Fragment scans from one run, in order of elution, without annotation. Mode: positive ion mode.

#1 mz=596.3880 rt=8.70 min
{"mz_array": [128.955,133.086,184.894,200.953,337.312,495.324,495.825,582.618,593.375,596.387], "intensity_array": [1,1,1,4,2,1,1,1,1,100]}

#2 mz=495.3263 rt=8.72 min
{"mz_array": [90.977,158.964,184.889,226.952,311.301,495.326], "intensity_array": [7,12,5,5,3,100]}

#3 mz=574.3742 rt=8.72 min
{"mz_array": [158.965,184.891,200.955,337.316,473.312,572.105,574.374], "intensity_array": [1,1,1,1,1,1,100]}

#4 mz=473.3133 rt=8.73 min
{"mz_array": [158.966,200.953,311.295,473.312], "intensity_array": [8,40,11,100]}

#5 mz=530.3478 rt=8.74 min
{"mz_array": [200.953,337.315,530.347], "intensity_array": [1,2,100]}

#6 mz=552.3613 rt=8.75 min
{"mz_array": [111.115,133.088,216.927,226.954,280.900,298.349,337.314,338.314,525.355,550.632,552.361], "intensity_array": [1,1,1,1,1,1,1,1,1,5,100]}

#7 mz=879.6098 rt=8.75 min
{"mz_array": [877.583,879.610], "intensity_array": [1,100]}

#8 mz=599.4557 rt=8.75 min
{"mz_array": [64.978,128.953,200.953,226.952,405.141,530.346,530.851,531.354,596.383,596.431,596.599,596.895,597.386,597.720,597.894,599.456], "intensity_array": [1,1,9,2,1,8,4,1,2,1,2,3,23,19,1,100]}

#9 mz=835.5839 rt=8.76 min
{"mz_array": [833.568,835.584], "intensity_array": [5,100]}

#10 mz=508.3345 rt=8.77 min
{"mz_array": [287.147,337.311,508.334], "intensity_array": [1,1,100]}

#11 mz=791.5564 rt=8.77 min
{"mz_array": [789.541,791.557], "intensity_array": [1,100]}

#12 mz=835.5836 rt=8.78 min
{"mz_array": [226.952,833.029,833.567,835.584], "intensity_array": [2,1,3,100]}

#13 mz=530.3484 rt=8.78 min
{"mz_array": [158.966,200.953,530.346], "intensity_array": [9,35,100]}

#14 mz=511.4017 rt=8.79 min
{"mz_array": [508.334,508.835,509.336,509.840,511.402], "intensity_array": [9,10,3,1,100]}

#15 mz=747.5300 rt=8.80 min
{"mz_array": [747.530], "intensity_array": [100]}

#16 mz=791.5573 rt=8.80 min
{"mz_array": [200.957,226.954,307.266,750.141,768.821,769.156,769.493,769.819,788.512,789.008,789.540,791.557], "intensity_array": [1,1,1,1,2,2,1,1,1,1,34,100]}

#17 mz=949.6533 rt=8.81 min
{"mz_array": [90.977,158.965,200.954,226.953,336.933,404.916,446.911,747.540,818.527,882.564,884.582,918.098,925.911,926.250,947.651,949.652], "intensity_array": [1,2,1,3,3,2,1,1,1,1,1,1,2,1,2,100]}

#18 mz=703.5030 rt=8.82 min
{"mz_array": [226.954,703.504], "intensity_array": [1,100]}

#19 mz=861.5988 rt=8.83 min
{"mz_array": [861.600], "intensity_array": [100]}

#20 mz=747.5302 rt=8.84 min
{"mz_array": [200.954,307.266,336.932,724.795,725.131,744.480,745.513,747.525], "intensity_array": [6,2,2,3,4,3,100,31]}

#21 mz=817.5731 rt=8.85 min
{"mz_array": [793.833,817.573], "intensity_array": [1,100]}

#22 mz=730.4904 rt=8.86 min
{"mz_array": [200.952,226.955,307.267,308.274,320.869,371.390,659.481,660.475,673.449,673.936,674.436,710.119,710.454,710.783,711.120,727.471,727.966,728.461,728.692,728.886,728.951,730.492], "intensity_array": [1,1,2,1,1,1,2,1,1,1,1,3,2,1,1,1,1,3,2,1,2,100]}

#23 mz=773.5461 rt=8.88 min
{"mz_array": [226.953,307.267,708.474,754.143,773.546], "intensity_array": [1,1,1,1,100]}

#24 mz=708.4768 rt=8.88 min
{"mz_array": [307.262,337.314,338.320,651.429,705.460,705.511,706.439,708.477], "intensity_array": [2,6,1,1,1,1,1,100]}

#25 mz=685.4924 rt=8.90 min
{"mz_array": [307.264,685.493], "intensity_array": [1,100]}

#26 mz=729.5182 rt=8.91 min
{"mz_array": [200.955,307.267,308.271,685.432,710.124,710.452,710.801,725.792,727.498,727.963,729.518], "intensity_array": [1,3,1,1,1,1,1,1,2,1,100]}

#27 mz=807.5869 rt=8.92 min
{"mz_array": [90.976,128.955,158.965,200.955,216.922,226.953,307.270,336.928,368.895,410.859,739.804,740.482,742.492,748.452,754.485,762.479,764.140,764.480,774.513,775.019,775.524,783.496,783.829,784.166,784.491,804.019,804.499,805.024,805.530,806.038,807.587], "intensity_array": [1,1,1,2,1,2,1,1,1,1,1,1,1,1,1,1,1,1,3,2,2,5,8,4,1,1,1,1,1,1,100]}

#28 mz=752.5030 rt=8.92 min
{"mz_array": [151.149,158.971,200.954,216.924,218.919,226.953,271.152,307.268,309.275,344.872,410.851,650.385,685.491,686.470,686.964,705.448,706.681,710.465,710.785,720.483,720.967,729.466,729.782,734.791,735.137,749.470,749.811,750.142,750.484,750.815,750.991,752.502], "intensity_array": [1,1,2,5,1,3,1,2,1,1,1,2,4,2,2,1,1,1,1,2,3,1,1,1,1,6,6,4,4,1,1,100]}

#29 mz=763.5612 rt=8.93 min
{"mz_array": [226.952,730.491,730.991,731.491,739.467,739.803,740.141,763.561], "intensity_array": [1,3,3,1,1,1,1,100]}

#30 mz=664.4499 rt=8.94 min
{"mz_array": [200.954,226.951,307.264,311.298,337.314,598.392,607.397,641.750,642.083,648.397,648.654,648.902,660.925,661.427,661.922,662.429,662.658,662.926,664.450], "intensity_array": [2,1,2,1,1,1,1,1,1,1,1,1,1,2,2,3,1,1,100]}

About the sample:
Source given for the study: Marine Sediment
Acquired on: impact
Extract: 50% methanol
Material: marine reef sediment
Method: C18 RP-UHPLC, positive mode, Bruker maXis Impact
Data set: SEED Sediment Samples Dec 2018
Tags: Marine Sediment, Reef, Soil
